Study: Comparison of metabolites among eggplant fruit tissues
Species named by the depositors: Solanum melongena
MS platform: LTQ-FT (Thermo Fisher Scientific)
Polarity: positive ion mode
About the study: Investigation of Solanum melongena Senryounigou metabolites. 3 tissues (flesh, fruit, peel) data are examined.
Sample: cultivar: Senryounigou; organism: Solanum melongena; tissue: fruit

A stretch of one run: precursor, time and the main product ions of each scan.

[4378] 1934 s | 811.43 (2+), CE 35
308.28(8)
666.20(28)
680.09(100)
681.11(25)
722.64(27)
723.58(8)
727.77(9)
736.42(97)
737.12(90)
788.12(21)
792.73(7)
793.57(14)
994.60(8)
1065.51(12)
1066.59(8)
1164.63(29)
1165.72(13)
1221.74(15)

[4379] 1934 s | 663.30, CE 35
291.25(12)
309.31(2)
417.36(11)
435.12(16)
453.22(100)
470.51(5)
471.24(35)
627.14(5)
644.66(3)
645.42(5)

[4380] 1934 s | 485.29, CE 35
144.22(2)
299.91(3)
311.14(2)
313.31(100)
323.29(5)
449.30(35)
466.68(9)
467.30(41)

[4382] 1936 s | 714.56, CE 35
516.43(2)
534.43(17)
696.41(100)

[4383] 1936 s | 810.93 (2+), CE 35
666.12(21)
679.90(34)
680.58(34)
722.46(9)
723.09(8)
736.68(100)
737.61(20)
788.24(18)
789.01(5)
793.28(8)
994.53(5)
1065.55(8)
1066.57(5)
1164.63(22)
1165.66(14)
1166.71(6)
1221.66(10)
1222.69(5)

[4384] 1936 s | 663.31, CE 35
273.41(4)
291.34(9)
309.04(2)
417.25(4)
435.27(24)
453.26(100)
471.06(42)
627.35(5)
645.20(12)

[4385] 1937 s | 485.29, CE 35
207.14(3)
245.49(2)
291.38(4)
313.33(100)
329.26(2)
336.53(3)
364.18(4)
372.35(4)
392.94(4)
412.79(3)
421.45(2)
449.45(38)
467.13(61)
471.11(2)

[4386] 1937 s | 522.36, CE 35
184.14(52)
503.82(5)
504.45(100)
505.46(34)

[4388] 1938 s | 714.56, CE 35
516.55(3)
534.39(17)
696.39(100)

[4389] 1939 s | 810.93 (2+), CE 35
666.14(16)
679.87(33)
680.57(33)
681.55(5)
722.68(13)
723.62(5)
728.04(5)
736.66(100)
737.56(21)
787.94(10)
788.63(11)
793.27(8)
1065.54(9)
1066.62(6)
1164.62(21)
1165.69(11)
1221.64(9)
1222.72(6)

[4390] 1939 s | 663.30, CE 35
273.39(5)
281.11(6)
291.34(19)
309.16(4)
417.27(10)
435.34(29)
451.19(2)
453.16(100)
470.48(5)
471.16(47)
472.90(3)
627.32(7)
644.90(11)
645.58(4)

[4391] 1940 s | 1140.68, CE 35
1010.65(5)
1011.72(3)
1053.72(4)
1081.64(100)
1082.69(55)
1083.69(22)
1084.83(6)
1111.95(2)
1121.78(39)
1122.64(20)
1123.69(13)
1124.80(3)

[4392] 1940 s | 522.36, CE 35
184.13(41)
504.45(100)
505.50(27)

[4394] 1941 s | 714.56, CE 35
534.39(17)
696.39(100)

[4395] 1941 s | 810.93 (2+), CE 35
666.15(32)
667.14(8)
680.09(97)
681.12(21)
722.69(35)
736.38(92)
737.09(100)
737.99(11)
788.18(27)
793.25(10)
794.10(8)
994.56(9)
1065.57(12)
1066.64(9)
1164.65(32)
1165.62(20)
1221.64(16)
1222.67(11)

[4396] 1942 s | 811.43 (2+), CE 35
665.86(15)
666.47(10)
667.18(9)
679.88(57)
680.57(49)
681.51(9)
722.34(9)
723.13(14)
727.68(9)
736.47(100)
737.13(80)
788.23(31)
793.21(12)
994.48(9)
1065.61(14)
1164.59(32)
1165.67(20)
1221.66(12)

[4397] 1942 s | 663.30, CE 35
273.48(5)
281.10(6)
291.28(8)
309.11(3)
417.40(6)
435.34(32)
453.30(100)
471.08(52)
474.95(2)
530.34(3)
627.25(3)
645.13(7)
645.89(6)

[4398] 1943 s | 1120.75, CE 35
571.07(8)
633.34(5)
647.31(9)
665.35(45)
666.33(43)
667.47(6)
860.51(9)
892.01(8)
892.95(6)
893.63(9)
1043.57(14)
1044.52(45)
1045.58(9)
1084.73(20)
1085.65(7)
1101.80(49)
1102.53(100)
1103.79(6)

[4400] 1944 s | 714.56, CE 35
516.55(3)
534.42(18)
552.19(2)
696.43(100)

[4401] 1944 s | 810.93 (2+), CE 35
666.17(22)
679.85(39)
680.58(37)
722.69(17)
727.69(5)
736.68(100)
737.61(27)
788.20(18)
789.09(6)
793.07(9)
793.91(5)
994.55(6)
1065.55(9)
1164.68(21)
1165.64(12)
1166.71(5)
1221.65(9)
1222.66(9)

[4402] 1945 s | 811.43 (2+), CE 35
666.17(29)
679.85(53)
680.66(51)
722.72(28)
727.77(7)
736.40(96)
737.10(100)
738.15(11)
788.21(26)
793.18(13)
994.52(8)
1065.63(13)
1066.62(7)
1164.62(30)
1165.60(16)
1166.58(7)
1221.63(13)
1222.59(11)

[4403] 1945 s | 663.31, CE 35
199.09(2)
211.40(2)
273.54(3)
281.31(4)
291.29(16)
309.29(6)
391.51(6)
417.27(12)
435.24(30)
453.23(100)
470.47(5)
471.22(38)
507.37(3)
578.23(3)
601.77(3)
627.35(7)
644.48(5)
645.29(11)

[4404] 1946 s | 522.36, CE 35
184.12(38)
185.13(2)
504.44(100)
505.45(28)

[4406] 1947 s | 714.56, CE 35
534.41(16)
552.22(2)
696.40(100)

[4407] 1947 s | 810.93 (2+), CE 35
666.23(15)
679.89(30)
680.59(33)
722.39(6)
723.05(10)
727.86(6)
736.66(100)
737.58(20)
788.24(11)
789.03(5)
793.28(7)
794.23(4)
1065.53(6)
1066.54(5)
1164.59(17)
1165.64(11)
1166.72(5)
1221.64(7)

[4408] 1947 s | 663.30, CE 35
269.18(3)
273.30(3)
281.19(20)
291.30(23)
309.19(4)
328.35(3)
345.06(3)
377.93(3)
417.39(3)
435.23(48)
452.69(18)
453.35(100)
470.28(7)
471.07(56)
626.78(3)
627.40(13)
644.61(9)
645.45(11)

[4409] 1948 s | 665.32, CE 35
275.26(10)
283.26(15)
291.28(7)
292.39(9)
293.29(27)
355.34(5)
419.31(6)
435.33(6)
437.30(42)
453.25(12)
454.39(41)
455.21(100)
470.96(5)
472.21(20)
473.15(66)
629.28(11)
646.33(13)
647.43(16)

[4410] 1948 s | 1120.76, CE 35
648.47(7)
665.39(34)
666.35(57)
667.36(7)
860.42(3)
879.49(4)
892.50(4)
893.42(12)
973.99(4)
1044.45(48)
1084.66(31)
1085.79(9)
1087.13(3)
1088.39(7)
1094.71(6)
1101.52(9)
1102.50(100)
1103.56(8)

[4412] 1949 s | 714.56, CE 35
516.68(3)
534.39(16)
696.37(100)

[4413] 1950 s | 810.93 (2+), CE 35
666.19(16)
667.09(4)
680.13(55)
681.12(15)
722.73(12)
723.65(4)
736.64(100)
737.65(13)
788.19(12)
793.05(5)
793.82(4)
994.45(5)
1065.55(7)
1164.62(19)
1165.70(13)
1166.65(4)
1221.66(7)
1222.63(8)
